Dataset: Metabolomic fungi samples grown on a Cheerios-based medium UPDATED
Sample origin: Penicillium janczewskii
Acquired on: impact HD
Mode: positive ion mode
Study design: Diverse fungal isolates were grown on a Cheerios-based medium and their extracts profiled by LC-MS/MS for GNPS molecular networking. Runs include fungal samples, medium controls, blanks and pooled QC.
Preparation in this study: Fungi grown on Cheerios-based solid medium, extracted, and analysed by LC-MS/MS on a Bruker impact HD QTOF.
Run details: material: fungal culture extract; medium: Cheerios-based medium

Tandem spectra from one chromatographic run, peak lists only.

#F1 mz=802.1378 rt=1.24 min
496.0056|164
497.0081|119
498.0121|22
527.0488|37
528.0327|263
529.0374|433
530.0417|110
532.0334|25
546.0502|28
558.0719|29
559.0670|56
560.0583|327
561.0670|1000
562.0708|295
563.0720|63
578.0735|23
579.0708|37
770.1060|131
771.1129|69
772.1010|24
800.1426|23
802.1393|300

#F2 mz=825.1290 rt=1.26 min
255.0243|304
287.0484|1000
288.0543|145
529.0325|34
531.0311|30
561.0683|130
562.0690|51
563.0686|71
565.0662|32

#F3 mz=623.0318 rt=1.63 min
188.0007|42
248.9805|37
287.9464|41
329.9589|44
331.9528|91
353.9515|84
393.9664|133
395.9553|36
411.9767|42
413.9723|119
415.9714|180
416.9600|35
447.2743|34
455.9851|203
457.9787|93
475.9941|173
477.9903|366
540.0070|767
541.0038|91
558.0165|288
559.0306|37
623.0310|1000

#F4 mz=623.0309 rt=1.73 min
125.9902|40
186.9645|41
274.9333|48
290.9265|52
329.9547|48
331.9526|101
351.9592|108
373.9541|75
393.9677|176
413.9775|46
415.9725|89
455.9881|102
457.9783|100
475.9949|304
477.9904|253
540.0067|839
541.0104|94
558.0115|284
559.0219|91
623.0341|1000

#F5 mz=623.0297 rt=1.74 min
204.9765|53
267.9445|52
289.9492|48
291.9367|62
331.9530|82
351.9622|81
371.9673|50
393.9674|222
395.9748|55
411.9788|53
413.9716|103
415.9726|90
455.9848|191
475.9912|234
476.9989|59
477.9908|391
478.9764|70
540.0048|1000
541.0140|84
558.0129|221
623.0335|992

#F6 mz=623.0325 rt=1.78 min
186.9681|37
247.9326|47
289.9442|86
291.9391|41
311.9393|36
331.9536|102
351.9593|40
354.9733|41
373.9594|65
393.9708|201
413.9770|130
415.9764|69
455.9851|152
475.9902|162
477.9887|288
495.9933|49
540.0061|697
541.0065|151
558.0121|228
559.0255|62
602.0293|45
623.0330|1000

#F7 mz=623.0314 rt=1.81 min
245.9337|43
269.9360|42
290.9239|61
331.9506|87
351.9524|49
373.9568|54
393.9693|136
395.9659|42
413.9748|129
414.9706|40
415.9745|138
455.9878|195
457.9830|79
475.9947|153
477.9864|273
478.9926|95
540.0057|823
541.0140|61
542.0043|44
558.0156|287
559.0173|69
623.0330|1000

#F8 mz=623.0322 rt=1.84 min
125.9917|48
267.9373|72
269.9373|85
289.9409|88
329.9595|62
331.9489|100
333.9721|39
353.9602|38
393.9683|182
395.9626|39
413.9735|89
415.9767|93
455.9823|127
475.9920|195
477.0022|54
477.9895|326
540.0061|688
541.0159|111
542.0186|39
558.0124|319
620.9339|38
623.0328|1000

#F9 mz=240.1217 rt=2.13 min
105.0689|171
123.0792|164
133.0625|61
137.0573|41
138.0924|42
161.0580|1000
162.0596|74
179.0691|854

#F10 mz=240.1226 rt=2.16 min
105.0688|152
123.0786|58
125.0600|26
133.0635|96
161.0575|1000
161.0966|27
162.0622|106
179.0695|641
180.0732|78
181.0755|28

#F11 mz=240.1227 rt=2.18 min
105.0695|126
111.0397|24
121.1000|29
123.0773|48
133.0648|57
161.0581|1000
162.0612|41
179.0691|863
180.0732|108

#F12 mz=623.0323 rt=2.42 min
125.9890|71
247.9315|44
289.9456|74
290.9275|53
307.1439|56
311.9421|46
331.9460|67
349.9648|86
351.9620|100
393.9679|148
413.9745|177
415.9753|107
455.9816|170
457.9543|69
457.9937|84
475.9922|193
477.9854|259
493.9982|90
540.0060|858
558.0184|326
559.0198|46
623.0317|1000

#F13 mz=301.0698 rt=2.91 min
83.8946|27
109.0625|39
111.0766|44
123.0788|127
125.0580|27
135.1181|39
138.0533|35
151.0377|40
169.0842|34
181.0801|28
189.0533|1000
190.0565|142
191.0682|28
196.1110|30
217.0489|704
218.0511|61
229.0440|29
239.1521|39
241.0477|59
243.0281|62
285.0322|31
301.0687|29

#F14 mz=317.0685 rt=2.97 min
105.0680|21
109.0656|23
161.0585|701
162.0618|92
179.0689|1000
180.0741|134
259.0607|27

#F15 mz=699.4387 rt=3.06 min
322.2269|154
323.2301|33
350.2220|1000
351.2251|262
352.2284|29

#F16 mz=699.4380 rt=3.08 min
322.2269|154
323.2299|36
350.2220|1000
351.2251|250
352.2278|25

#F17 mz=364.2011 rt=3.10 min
134.0906|21
149.1060|1000
150.1085|67
158.0968|29
184.0741|43
196.1100|21
303.1860|23
321.1964|38
348.2046|76
364.2017|526

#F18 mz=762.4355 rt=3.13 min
211.0943|91
213.1107|107
270.0508|49
271.1169|49
348.2008|52
350.2236|1000
351.1600|47
351.2261|626
357.1479|51
369.1826|49
393.1821|47
411.1977|64
413.1662|51
431.1911|52
439.0521|81

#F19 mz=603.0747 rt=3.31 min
181.0845|22
245.0425|43
273.0375|68
275.0551|85
295.0217|244
296.0242|60
311.1447|21
313.0311|1000
314.0352|119
315.0373|41
350.2233|33

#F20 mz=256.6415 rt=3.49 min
81.0686|69
107.0833|59
123.0776|99
137.0949|154
140.0681|110
161.0439|68
161.0632|149
173.1190|98
174.1266|193
175.0263|86
181.0783|166
188.0323|132
190.0865|1000
190.1219|112
192.1393|132
199.0914|385
204.1365|77
208.0957|167
217.0495|366
218.1164|143
220.0946|125
229.1022|119

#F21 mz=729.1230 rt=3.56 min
123.0413|20
181.0827|16
209.0753|42
275.0515|21
303.0490|31
305.0639|41
306.0692|17
326.0393|438
327.0433|119
337.1609|28
339.1418|69
339.1732|32
341.1559|126
343.1697|55
345.1540|15
389.1192|22
411.1054|77
415.0826|23
671.0837|23
673.1351|32
701.1318|25
729.1232|1000

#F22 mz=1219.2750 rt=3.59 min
323.0817|36
326.0385|65
411.0992|38
659.0168|53
660.0232|283
661.0286|889
662.0337|1000
663.0349|306
664.0409|113
745.0775|63
746.0910|293
747.1015|145

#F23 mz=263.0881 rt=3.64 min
97.0659|397
107.0834|557
117.0564|361
120.0792|402
121.1040|428
130.0748|376
135.0775|407
135.1149|1000
147.1115|366
172.9869|536
175.0267|361
202.0002|351
224.0204|505
261.0363|402

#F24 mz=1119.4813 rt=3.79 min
129.0544|44
147.0632|94
253.1939|117
254.1983|52
271.2053|61
353.0679|82
381.0594|1000
382.0644|240
395.2921|26
407.1327|37
579.3137|87
580.3165|27
593.3650|28
663.3752|33
703.2224|107
704.2196|65
721.4114|271
722.4178|51
739.4271|374
740.4304|156
741.4252|39
761.4047|46

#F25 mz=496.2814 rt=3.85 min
142.0850|50
176.1421|43
268.1331|21
419.2329|1000
420.2363|313
421.2396|49
436.2593|95
437.2623|33
451.2596|20
461.2434|33
479.2545|502
480.2579|174
481.2605|28
496.2813|484

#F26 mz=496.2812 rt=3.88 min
142.0849|52
176.1419|45
419.2331|1000
420.2365|302
421.2393|42
436.2602|95
437.2626|29
461.2447|31
479.2547|424
480.2579|141
481.2603|25
496.2815|361

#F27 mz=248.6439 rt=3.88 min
142.0851|46
147.0297|30
148.1107|29
149.1201|21
161.1201|27
168.0890|31
174.0190|20
174.1264|69
175.0258|29
176.1431|85
182.0883|1000
183.0909|22
188.1417|33
191.0941|360
200.1014|60
210.1192|70
212.0997|66
215.0612|27
219.1357|21
221.1056|47
233.0803|188
234.0857|21

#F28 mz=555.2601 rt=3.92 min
123.0405|213
123.0790|207
179.0671|138
181.0837|239
198.1252|173
209.0783|135
211.1240|205
237.1062|150
251.0887|156
267.1187|125
295.1495|192
303.1861|118
309.1705|125
337.1170|279
341.1483|113
348.2073|1000
349.2091|175
353.1640|99
509.2094|344
526.2328|200
527.2684|341
529.2896|150

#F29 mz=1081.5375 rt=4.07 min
129.0528|47
147.0640|52
253.1946|76
271.2032|56
275.0540|1000
276.0582|151
287.0537|33
343.1160|220
344.1202|37
579.3173|65
580.3152|27
663.3781|30
721.4141|172
722.4193|87
739.4276|264
740.4304|94
741.4344|32

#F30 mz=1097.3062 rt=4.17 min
275.0541|38
357.1307|108
358.1384|29
359.1157|57
365.0995|27
373.1252|91
374.1309|27
379.1151|1000
380.1180|406
381.0947|183
382.0980|41
382.1209|38
735.2332|29
737.2242|50
738.2151|31
739.2032|24

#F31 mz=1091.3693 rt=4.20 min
303.0499|21
305.0695|25
329.1009|35
357.1327|61
373.1280|235
374.1344|31
379.1144|1000
380.1188|228
381.1176|28
397.1258|25
443.0433|29
613.0971|20
735.2424|20
736.2500|21

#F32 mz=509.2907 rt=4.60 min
95.0478|176
123.0796|78
159.0911|119
185.1080|99
197.1080|163
198.1146|68
253.1326|69
255.1467|138
323.1552|76
340.1809|106
341.1011|193
357.1358|174
437.2345|1000
438.2337|360
451.2520|111
470.2325|178
471.2361|76
488.2455|150
489.2441|88
492.2754|73
507.1640|119
509.2967|231

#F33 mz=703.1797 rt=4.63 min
123.0400|43
123.0793|24
181.0815|26
207.0984|26
273.0416|48
295.0226|36
313.1060|24
327.0873|39
329.1013|1000
329.1588|32
330.1054|130
341.1012|299
342.1036|111
343.1069|31
351.0829|111
359.1122|83
363.0825|676
364.0864|189
365.0933|56
373.1281|156
374.1344|28
381.0951|160

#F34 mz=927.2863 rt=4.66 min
303.0485|38
305.0640|27
355.1173|31
373.1273|1000
374.1305|208
375.1347|39
555.1661|153
556.1678|43
557.1713|24

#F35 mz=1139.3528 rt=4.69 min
363.0831|58
373.1283|236
374.1332|45
381.0945|228
382.0972|46
389.1219|46
395.1102|1000
396.1134|201
397.1144|28
411.1045|143
412.1094|38
768.1492|31
769.1600|25
769.2160|25
798.1595|47

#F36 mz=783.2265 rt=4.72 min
123.0409|40
184.0715|41
209.0788|21
223.0905|22
239.0852|25
251.1220|29
255.1268|20
325.0307|23
343.1177|437
344.1207|79
373.1266|94
374.1338|29
380.0879|23
389.1245|36
395.1109|1000
396.1122|178
397.1833|31
409.2226|26
411.1042|73
425.2180|32
515.2590|45
700.1678|24

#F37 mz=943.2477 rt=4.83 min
327.1341|21
343.1183|1000
344.1209|187
345.1254|33
353.1004|48
357.1362|20
370.1639|63
383.1155|45
408.1219|69
425.1231|80
426.1250|22
531.1263|24
543.1315|96
559.1285|69
560.1331|31
561.1347|36
585.1475|23
601.1702|92
602.1345|33
603.1517|356
604.1546|97
605.1658|29

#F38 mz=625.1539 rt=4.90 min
123.0402|71
123.0789|81
137.0557|110
193.0836|106
195.0998|57
197.0756|55
209.0763|95
235.1305|51
237.1095|101
323.1480|69
343.1193|52
357.1344|137
413.9792|57
475.9980|82
477.9913|75
540.0060|159
556.0820|59
557.0883|424
558.0954|114
622.0292|1000
623.0325|253
625.1525|934

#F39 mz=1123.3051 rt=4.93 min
357.1336|315
358.1348|65
735.1475|20
752.1581|102
753.1604|54
754.1641|28
764.1726|41
765.1819|77
766.1733|765
767.1788|1000
768.1819|383
769.1835|140
770.1901|35

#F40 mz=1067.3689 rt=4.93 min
327.1231|71
341.1018|34
356.1248|294
357.1329|1000
358.1361|235
359.1395|30
679.2162|65
711.2447|51

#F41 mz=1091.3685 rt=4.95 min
357.1329|217
358.1372|50
378.1062|63
379.1153|1000
380.1186|256
381.0977|63
735.2318|30
736.2336|20
737.2228|34

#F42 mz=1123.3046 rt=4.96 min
123.0369|54
137.0560|44
311.1445|26
325.1521|24
343.1175|93
357.1338|1000
358.1378|252
359.1395|22
378.1052|34
379.1220|33
381.1898|23
557.0952|24
684.1487|23
735.1459|23
752.1536|107
764.1827|55
765.1880|57
766.1728|803
767.1791|838
768.1874|343
769.1832|131
770.1884|44

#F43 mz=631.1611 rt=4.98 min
123.0399|110
137.0549|70
197.0772|124
209.0791|88
255.1204|93
267.1232|58
311.1456|59
312.1230|193
325.0919|166
340.1176|756
341.1229|189
418.1624|102
569.1216|254
570.1336|86
571.1180|110
581.1254|1000
582.1252|283
583.1245|609
584.1279|117
599.1367|92
601.1386|66
629.3212|61

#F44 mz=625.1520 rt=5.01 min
123.0407|7
477.9895|5
540.0043|12
569.0847|11
622.0291|61
623.0345|21
625.1530|1000

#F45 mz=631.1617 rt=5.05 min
123.0406|76
256.0163|56
312.1232|262
313.1242|70
325.0947|270
326.1007|49
340.1175|704
341.1077|233
342.1096|69
569.1260|287
570.1228|92
571.1196|114
572.1227|57
581.1241|1000
582.1260|374
583.1245|564
584.1213|173
585.1247|86
599.1362|90
600.1415|46
601.1347|54
628.1646|80

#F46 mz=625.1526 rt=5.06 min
569.0900|11
622.0286|31
623.0309|8
625.1525|1000

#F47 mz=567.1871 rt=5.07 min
161.0593|116
179.0693|1000
180.0721|126
275.0531|115
285.0384|226
286.0450|173
287.0546|94
298.0462|251
303.0495|435
304.0574|884
305.0646|885
306.0695|132
313.1082|164
315.0492|98
316.0574|525
317.0647|409
318.0677|89
329.1014|232
341.1017|75
410.1962|102
445.0924|194
463.1019|71

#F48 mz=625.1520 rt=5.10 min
540.0062|5
569.0873|9
597.1417|7
622.0298|33
623.0322|9
625.1520|1000

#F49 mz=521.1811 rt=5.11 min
161.0580|29
179.0693|174
180.0722|23
259.0588|27
275.0546|1000
276.0576|146
277.0589|20
287.0544|702
288.0571|117
299.0545|21
343.1175|221
344.1208|46
355.1168|114
356.1205|30

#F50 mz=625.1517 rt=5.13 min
569.0906|11
622.0291|36
623.0327|11
625.1522|1000

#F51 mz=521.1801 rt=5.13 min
161.0580|69
179.0690|226
259.0584|35
275.0543|1000
276.0576|161
277.0611|27
287.0540|771
288.0576|123
299.0538|36
343.1174|656
344.1211|144
355.1175|371
356.1198|74

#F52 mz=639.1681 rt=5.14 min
123.0404|29
123.0794|18
197.0753|21
209.0761|21
237.1044|16
255.1178|15
279.1143|14
295.1144|29
309.1349|14
323.1440|19
339.1490|14
341.1582|21
343.1183|103
344.1210|29
347.2178|19
571.1087|22
609.1208|41
610.1287|14
624.1458|113
625.1451|28
637.3759|15
639.1682|1000

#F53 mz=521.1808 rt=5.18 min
97.0649|26
123.0779|27
137.0949|21
161.0588|44
179.0688|169
181.0808|23
235.1279|20
259.0550|23
275.0546|1000
276.0585|174
287.0544|669
288.0573|141
299.0506|21
313.1095|44
326.0801|30
341.1015|214
342.1077|42
343.1141|121
344.1186|36
355.1163|44
356.1221|24
405.1329|20

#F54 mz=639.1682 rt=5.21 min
121.0616|13
123.0401|20
179.1046|15
181.0824|18
209.0774|14
295.1538|18
343.1190|28
444.1933|13
540.1607|39
541.1671|73
542.1652|25
566.1500|33
567.1455|124
568.1486|32
570.1052|12
571.1025|16
609.1276|29
623.1484|26
624.1462|94
625.1410|37
637.4467|21
639.1680|1000

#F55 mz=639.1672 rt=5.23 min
541.1686|7
567.1448|12
609.1202|27
610.1258|10
623.1456|20
624.1429|71
625.1478|26
626.1512|7
639.1671|1000

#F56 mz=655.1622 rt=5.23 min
123.0392|10
181.0822|6
209.0779|9
343.1196|10
611.0990|7
624.1240|10
625.1154|42
626.1170|12
639.1385|14
640.1371|51
641.1396|25
655.1627|1000

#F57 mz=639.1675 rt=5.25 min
608.1249|10
609.1208|38
610.1229|12
623.1462|22
624.1434|89
625.1454|32
626.1508|7
639.1678|1000

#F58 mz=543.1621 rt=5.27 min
123.0380|23
201.0515|354
202.0534|46
209.0779|22
267.1168|22
343.1171|43
364.0913|308
365.0992|1000
366.1018|184
367.1009|30
543.1614|53

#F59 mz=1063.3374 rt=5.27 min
201.0508|192
202.0544|31
343.1185|87
344.1176|26
364.0905|27
365.0990|739
366.1044|132
367.1018|23
543.1632|1000
544.1661|311
545.1658|58

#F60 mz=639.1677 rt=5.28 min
595.1064|7
608.1235|15
609.1213|47
610.1233|12
623.1464|19
624.1441|87
625.1456|28
626.1470|6
639.1681|1000

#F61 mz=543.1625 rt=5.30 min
123.0391|23
201.0508|372
202.0565|30
283.2603|26
340.3211|92
341.3236|32
343.1169|33
364.0911|341
365.0991|1000
366.1027|199
367.1073|28
540.4227|39
543.1609|58

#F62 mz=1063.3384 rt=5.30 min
123.0368|87
137.0535|74
163.0732|55
181.0825|46
195.1010|73
201.0514|338
237.1105|48
251.1249|60
267.1183|60
271.1102|67
343.1161|230
344.1124|55
364.0857|60
365.0967|1000
366.1025|108
367.1021|58
506.2704|54
543.1631|820
544.1700|212
545.1544|50
625.1534|128
647.1289|54

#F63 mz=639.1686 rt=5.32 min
97.0630|6
99.0427|5
123.0409|9
123.0801|9
209.0761|8
223.0909|7
237.1081|7
279.1536|11
301.0534|6
341.1558|7
343.1190|9
608.1218|9
609.1227|55
610.1237|11
623.1494|23
624.1459|74
625.1456|22
639.1678|1000
